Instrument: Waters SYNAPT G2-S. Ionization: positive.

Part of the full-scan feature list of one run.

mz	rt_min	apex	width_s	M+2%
663.451	0.57	4.3e4	5	-
269.080	0.59	1.7e4	3	-
149.059	0.59	4.1e3	7	-
272.063	0.61	6.0e4	4	-
188.106	0.61	8.1e3	3	-
218.119	0.61	6.2e3	3	-
204.138	0.61	4.5e3	3	-
209.153	0.61	3.1e3	6	-
237.148	0.61	3.0e3	3	-
313.070	0.63	5.5e4	4	-
202.121	0.63	5.4e4	3	-
145.088	0.63	1.0e4	3	-
257.080	0.63	6.3e3	10	-
255.064	0.64	1.1e6	4	-
285.075	0.64	4.9e4	4	-
190.122	0.64	3.0e4	3	-
243.101	0.64	2.0e4	3	-
211.169	0.64	1.9e4	6	-
123.044	0.64	1.8e4	4	-
175.148	0.64	1.7e4	4	-
257.071	0.64	1.5e4	5	-
193.158	0.64	1.4e4	4	-
121.101	0.64	1.2e4	4	-
199.075	0.64	8.4e3	5	-
251.161	0.64	8.1e3	5	-
227.070	0.64	7.8e3	3	-
133.064	0.64	6.0e3	5	-
107.049	0.64	5.2e3	3	-
119.085	0.64	4.3e3	5	-
152.062	0.64	4.1e3	3	-
181.064	0.64	4.1e3	5	-
105.070	0.64	4.0e3	5	-
123.117	0.64	3.9e3	4	-
148.075	0.64	3.2e3	6	-
107.085	0.64	3.0e3	6	-
234.148	0.66	1.6e5	5	-
176.107	0.66	5.2e3	4	-
192.138	0.66	4.6e3	7	-
252.160	0.66	3.0e3	6	-
176.070	0.68	8.4e3	4	-
273.074	0.68	7.7e3	4	-
267.156	0.68	7.7e3	4	-
301.070	0.68	5.1e3	5	-
193.049	0.68	4.7e3	4	-
165.054	0.68	4.4e3	4	-
158.060	0.68	3.4e3	5	-
160.076	0.68	3.3e3	5	-
230.117	0.68	3.2e3	6	-
271.059	0.69	2.7e5	4	-
287.054	0.69	2.2e4	4	-
174.091	0.69	1.2e4	3	-
250.143	0.69	1.1e4	6	-
367.010	0.69	9.5e3	3	-
246.112	0.69	8.7e3	4	-
164.070	0.69	8.3e3	3	-
270.052	0.69	6.4e3	5	-
153.138	0.69	3.1e3	3	-
196.133	0.69	3.0e3	5	-
134.060	0.71	4.1e5	3	-
106.065	0.71	3.0e4	3	-
110.060	0.71	1.1e4	6	-
118.065	0.71	7.4e3	4	-
177.102	0.71	6.7e3	4	-
116.049	0.71	5.5e3	3	-
133.052	0.71	3.3e3	5	-
255.064	0.73	1.5e5	4	-
337.037	0.73	1.2e4	3	-
103.955	0.73	3.9e3	4	-
162.055	0.75	7.2e4	4	-
285.075	0.75	4.0e4	3	-
209.128	0.75	3.9e4	3	-
409.021	0.75	2.7e4	5	-
242.011	0.75	5.0e3	5	-
140.070	0.75	4.2e3	8	-
351.016	0.76	7.3e4	6	-
190.086	0.76	6.7e3	8	-
152.070	0.76	6.4e3	4	-
151.122	0.76	4.1e3	5	-
122.060	0.78	6.2e4	3	-
202.017	0.78	4.4e4	4	-
301.070	0.78	1.5e4	4	-
144.102	0.78	5.8e3	6	-
108.044	0.78	5.3e3	12	-
137.107	0.78	4.2e3	4	-
169.133	0.78	3.5e3	3	-
189.102	0.78	3.5e3	4	-
126.055	0.78	3.4e3	6	-
146.060	0.78	3.3e3	5	-
137.060	0.78	3.1e3	6	-
168.080	0.78	3.1e3	5	-
127.039	0.80	3.1e4	7	-
295.077	0.80	2.0e4	3	-
234.148	0.80	1.9e4	5	-
215.085	0.80	1.4e4	5	-
298.200	0.80	1.1e4	6	-
126.022	0.80	7.2e3	4	-
316.121	0.80	7.1e3	4	-
174.092	0.80	6.8e3	5	-
219.137	0.80	6.8e3	4	-
342.136	0.80	6.5e3	4	-
356.242	0.80	5.7e3	4	-
235.132	0.80	5.5e3	6	-
237.148	0.80	5.5e3	5	-
265.154	0.80	4.8e3	6	-
220.063	0.80	4.5e3	5	-
191.107	0.80	4.5e3	7	-
149.096	0.80	4.4e3	11	-
313.069	0.80	4.4e3	5	-
237.123	0.80	4.1e3	6	-
167.082	0.80	4.1e3	6	-
151.111	0.80	4.0e3	6	-
231.139	0.80	3.5e3	5	-
302.105	0.80	3.5e3	4	-
133.101	0.80	3.4e3	6	-
145.101	0.80	3.4e3	6	-
177.126	0.80	3.4e3	6	-
135.080	0.80	3.2e3	6	-
163.111	0.80	3.1e3	7	-
241.143	0.80	3.1e3	6	-
242.174	0.80	3.0e3	5	-
189.127	0.80	3.0e3	6	-
217.122	0.80	3.0e3	9	-
211.107	0.80	3.0e3	6	-
290.140	0.80	3.0e3	5	-
205.122	0.80	2.9e3	5	-
147.117	0.80	2.9e3	5	-
411.183	0.81	1.3e4	4	-
400.268	0.81	1.3e4	4	-
256.154	0.81	7.7e3	8	-
266.137	0.81	6.6e3	10	-
394.148	0.81	5.5e3	4	-
330.227	0.81	5.1e3	5	-
244.153	0.81	5.0e3	4	-
239.139	0.81	4.7e3	10	-
358.257	0.81	4.4e3	5	-
223.144	0.81	4.3e3	6	-
218.117	0.81	3.5e3	7	-
263.164	0.81	3.4e3	8	-
134.096	0.81	2.9e3	9	-
310.162	0.84	8.1e4	4	-
270.169	0.84	1.9e4	4	-
140.081	0.84	1.4e4	8	-
245.095	0.84	1.4e4	5	-
398.252	0.84	1.3e4	5	-
252.159	0.84	8.2e3	6	-
288.180	0.84	4.9e3	5	-
345.187	0.84	4.4e3	4	-
327.140	0.84	4.3e3	5	-
251.089	0.84	4.2e3	6	-
166.122	0.84	3.5e3	12	-
325.149	0.84	3.3e3	4	-
188.074	0.86	3.7e4	5	4
153.066	0.86	3.3e4	21	-
142.068	0.86	4.6e3	4	-
211.118	0.88	1.1e4	20	-
264.120	0.88	7.8e3	6	-
242.138	0.88	6.9e3	7	-
281.149	0.88	4.0e3	8	-
136.039	0.89	5.7e4	21	-
154.050	0.89	1.3e4	19	-
303.131	0.89	3.5e3	20	-
181.122	0.93	3.5e3	13	-
131.049	0.95	1.5e4	11	-
374.253	0.95	1.2e4	22	-
103.054	0.95	1.1e4	11	-
308.146	0.95	4.1e3	22	-
181.097	1.00	5.5e3	15	-
832.239	1.00	5.2e3	14	-
154.086	1.00	4.8e3	19	-
228.063	1.00	4.1e3	26	-
142.086	1.00	3.9e3	14	-
199.107	1.01	3.2e3	15	-
684.201	1.03	8.1e3	11	49
758.219	1.03	6.9e3	14	-
610.182	1.03	5.2e3	11	43
167.092	1.08	1.9e4	27	-
298.096	1.08	8.1e3	7	-
154.097	1.08	5.9e3	20	-
458.470	1.08	5.5e3	9	-
514.533	1.08	5.2e3	11	9
139.098	1.08	3.5e3	28	-
136.062	1.11	7.4e3	12	-
183.113	1.11	3.8e3	26	-
125.071	1.11	3.5e3	23	-
140.070	1.11	3.5e3	18	-
292.151	1.13	4.9e3	18	-
152.070	1.13	3.3e3	17	-
281.992	1.15	4.1e3	19	18
278.135	1.15	3.6e3	15	-
266.018	1.15	3.4e3	21	-
175.126	1.18	6.1e3	6	-
319.125	1.18	3.8e3	26	-
150.055	1.20	7.2e3	11	-
308.125	1.20	3.1e3	17	-
317.038	1.25	3.6e3	9	19
194.190	1.25	3.6e3	6	-
293.135	1.33	3.2e3	20	-
235.118	1.40	1.2e4	9	-
197.128	1.40	6.5e3	6	-
321.059	1.45	4.7e3	14	-
